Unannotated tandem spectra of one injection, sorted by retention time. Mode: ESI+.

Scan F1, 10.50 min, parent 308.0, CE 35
179.0(5)|201.9(18)|244.0(45)|245.1(7)|265.9(36)|273.1(4)|279.9(87)|290.1(10)|291.0(5)|307.9(100)

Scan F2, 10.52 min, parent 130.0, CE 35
83.8(32)|101.9(1)|129.9(100)

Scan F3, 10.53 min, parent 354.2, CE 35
156.9(25)|174.9(100)|191.9(4)|283.0(27)|318.3(3)|318.9(6)|336.3(3)|337.0(6)

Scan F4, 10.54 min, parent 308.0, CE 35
178.8(7)|201.9(16)|207.9(4)|244.0(53)|244.9(7)|265.8(33)|280.0(91)|290.1(9)|290.9(6)|307.9(100)

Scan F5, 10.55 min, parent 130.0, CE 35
83.8(31)|101.9(1)|129.8(100)

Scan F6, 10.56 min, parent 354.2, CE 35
157.0(25)|174.9(100)|192.0(5)|283.0(27)|318.9(5)|336.9(4)

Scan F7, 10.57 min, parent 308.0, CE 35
179.0(5)|201.8(13)|209.0(5)|243.9(54)|245.0(10)|265.9(40)|280.0(94)|290.0(9)|291.1(5)|307.9(100)

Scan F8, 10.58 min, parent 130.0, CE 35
83.8(34)|102.0(1)|129.9(100)

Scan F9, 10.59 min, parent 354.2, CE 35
157.0(24)|175.0(100)|192.0(5)|283.0(23)|318.8(7)|336.8(7)

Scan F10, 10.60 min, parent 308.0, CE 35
178.9(6)|201.9(11)|208.0(5)|208.9(5)|243.9(54)|245.0(9)|265.8(40)|279.8(86)|289.9(7)|308.0(100)

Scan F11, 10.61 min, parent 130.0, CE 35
83.8(33)|101.9(1)|112.0(1)|129.9(100)

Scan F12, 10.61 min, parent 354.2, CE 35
157.0(24)|174.9(100)|192.0(5)|283.0(23)|318.4(2)|319.0(5)|336.8(5)

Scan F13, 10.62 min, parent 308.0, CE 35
174.8(4)|178.9(5)|202.0(14)|208.0(5)|244.0(54)|244.9(8)|265.9(38)|280.0(96)|290.1(9)|307.9(100)

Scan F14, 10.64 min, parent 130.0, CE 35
83.8(32)|101.9(1)|111.9(1)|129.9(100)

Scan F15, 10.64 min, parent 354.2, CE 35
157.0(23)|174.9(100)|191.9(5)|283.0(19)|318.9(4)|336.3(2)|336.9(4)

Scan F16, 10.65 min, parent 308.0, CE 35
179.0(4)|201.9(13)|208.0(5)|209.1(5)|243.9(52)|245.0(10)|265.9(41)|279.9(85)|289.9(12)|308.0(100)

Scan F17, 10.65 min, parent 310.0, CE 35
113.9(6)|203.8(9)|244.0(16)|246.0(35)|267.8(46)|281.3(14)|282.0(97)|292.0(13)|293.2(6)|310.0(100)

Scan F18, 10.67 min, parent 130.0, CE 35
83.7(34)|102.0(1)|129.8(100)

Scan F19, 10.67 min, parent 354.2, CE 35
156.9(24)|174.9(100)|192.0(5)|283.0(20)|318.8(5)|336.2(3)|336.9(5)

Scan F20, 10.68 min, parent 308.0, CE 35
178.9(8)|201.9(17)|208.0(4)|243.9(53)|244.9(10)|265.9(43)|279.9(90)|290.1(7)|291.0(5)|307.9(100)

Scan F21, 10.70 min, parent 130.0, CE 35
83.8(32)|101.9(1)|129.8(100)

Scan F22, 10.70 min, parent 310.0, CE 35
113.9(6)|203.9(8)|244.0(15)|245.9(25)|264.9(5)|267.9(33)|281.9(100)|292.0(19)|293.1(5)|309.9(86)

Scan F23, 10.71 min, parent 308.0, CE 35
174.7(4)|179.0(5)|201.9(11)|243.9(44)|244.9(7)|263.0(4)|265.8(31)|279.9(84)|290.1(10)|307.9(100)

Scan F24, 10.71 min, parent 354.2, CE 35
157.0(23)|175.0(100)|191.9(5)|283.0(20)|318.7(8)|336.0(4)|336.9(11)|338.8(3)

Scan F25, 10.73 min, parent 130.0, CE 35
83.8(30)|102.0(1)|112.0(1)|129.8(100)

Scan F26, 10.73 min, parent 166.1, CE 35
119.9(100)|147.9(2)|148.9(5)|166.0(37)

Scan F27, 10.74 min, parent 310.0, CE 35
114.0(7)|204.0(10)|243.9(19)|245.9(38)|267.9(40)|281.3(15)|282.0(89)|292.0(20)|293.1(8)|309.9(100)

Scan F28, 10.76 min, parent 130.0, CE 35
83.8(31)|101.9(1)|129.8(100)

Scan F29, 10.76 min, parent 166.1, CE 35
119.9(100)|147.9(2)|148.9(5)|165.9(35)

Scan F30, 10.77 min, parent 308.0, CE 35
201.9(15)|209.1(6)|243.9(55)|245.0(8)|262.0(6)|265.9(40)|279.9(89)|290.0(8)|290.9(5)|308.0(100)

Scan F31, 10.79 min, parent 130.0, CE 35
83.8(33)|101.9(1)|129.9(100)

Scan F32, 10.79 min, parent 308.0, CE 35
178.9(6)|201.8(15)|209.0(8)|243.9(47)|245.0(10)|261.9(9)|265.9(49)|279.9(100)|290.1(10)|307.9(97)

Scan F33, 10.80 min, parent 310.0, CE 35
201.9(4)|203.9(8)|244.0(14)|245.4(6)|246.0(32)|267.9(40)|281.9(94)|291.9(13)|293.1(4)|309.9(100)

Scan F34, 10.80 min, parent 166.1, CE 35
119.9(100)|148.9(5)|166.0(32)

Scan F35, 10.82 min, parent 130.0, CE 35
83.8(33)|101.9(1)|112.0(1)|129.8(100)

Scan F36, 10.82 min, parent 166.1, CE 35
119.9(100)|147.9(2)|148.9(5)|165.9(34)

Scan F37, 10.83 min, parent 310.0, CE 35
113.9(4)|203.9(10)|243.9(16)|245.3(4)|246.0(34)|247.1(6)|267.9(35)|281.8(100)|292.0(15)|309.9(95)

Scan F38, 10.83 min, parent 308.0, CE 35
178.9(4)|201.9(16)|243.9(60)|245.0(12)|261.9(12)|263.0(5)|265.9(39)|279.9(100)|290.1(7)|307.9(91)

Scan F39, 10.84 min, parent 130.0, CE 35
83.8(33)|130.0(100)

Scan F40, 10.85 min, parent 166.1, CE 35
119.9(100)|149.0(4)|165.9(32)

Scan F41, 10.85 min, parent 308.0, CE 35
201.9(13)|209.0(4)|243.9(63)|244.9(9)|262.0(17)|265.9(41)|279.9(95)|290.0(14)|291.0(4)|307.9(100)

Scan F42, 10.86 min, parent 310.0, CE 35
113.8(6)|203.8(7)|244.1(15)|245.2(5)|246.0(31)|247.0(5)|267.8(36)|281.8(100)|292.0(11)|310.0(97)

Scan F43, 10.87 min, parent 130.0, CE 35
83.8(32)|101.9(1)|129.8(100)

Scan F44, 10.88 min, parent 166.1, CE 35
119.9(100)|148.9(5)|165.9(30)

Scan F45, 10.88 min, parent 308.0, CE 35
201.9(14)|208.0(6)|209.0(6)|243.9(55)|245.0(9)|262.0(20)|265.8(43)|279.9(97)|290.0(10)|307.9(100)

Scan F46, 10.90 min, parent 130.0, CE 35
83.8(32)|101.9(1)|111.9(1)|129.9(100)

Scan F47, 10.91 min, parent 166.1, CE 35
119.9(100)|148.9(4)|165.9(28)

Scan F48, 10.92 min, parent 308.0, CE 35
178.9(4)|201.8(14)|208.1(4)|243.9(46)|245.1(12)|262.0(25)|265.8(40)|279.9(89)|290.0(12)|307.9(100)

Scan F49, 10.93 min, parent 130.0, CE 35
83.8(33)|101.9(1)|129.8(100)

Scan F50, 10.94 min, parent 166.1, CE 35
119.9(100)|149.0(5)|165.9(28)

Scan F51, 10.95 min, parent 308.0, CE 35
201.8(15)|209.0(5)|243.9(55)|245.1(8)|261.9(32)|263.0(5)|265.9(38)|279.9(92)|289.9(9)|307.9(100)

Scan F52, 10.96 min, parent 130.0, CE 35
83.8(32)|101.9(1)|111.9(1)|129.9(100)

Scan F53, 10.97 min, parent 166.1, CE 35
119.9(100)|148.9(5)|165.9(27)

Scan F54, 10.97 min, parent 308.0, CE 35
178.9(5)|201.9(14)|208.9(5)|243.9(53)|245.0(11)|262.0(32)|265.8(42)|279.9(85)|290.1(9)|307.9(100)

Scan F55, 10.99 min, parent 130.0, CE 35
83.8(31)|101.9(1)|129.9(100)

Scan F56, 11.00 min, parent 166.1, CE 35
119.9(100)|149.0(4)|166.0(30)

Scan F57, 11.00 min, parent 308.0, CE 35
202.0(16)|208.9(8)|243.9(54)|245.1(14)|262.0(35)|263.1(5)|265.8(44)|279.9(100)|290.1(12)|307.9(92)

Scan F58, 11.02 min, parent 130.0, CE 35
83.8(32)|101.9(1)|112.0(1)|129.8(100)

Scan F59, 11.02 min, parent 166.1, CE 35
119.9(100)|148.9(5)|165.9(31)

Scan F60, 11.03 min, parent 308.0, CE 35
201.9(15)|209.0(4)|243.9(55)|244.9(12)|262.0(25)|265.9(38)|279.9(100)|290.1(12)|290.9(5)|307.9(100)

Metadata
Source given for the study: Solanum lycopersicum
Mass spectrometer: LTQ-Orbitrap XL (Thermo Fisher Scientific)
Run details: dev stage: stage 4 fruit; organism: Solanum lycopersicum; isolate: KTP001; tissue: fruit
Data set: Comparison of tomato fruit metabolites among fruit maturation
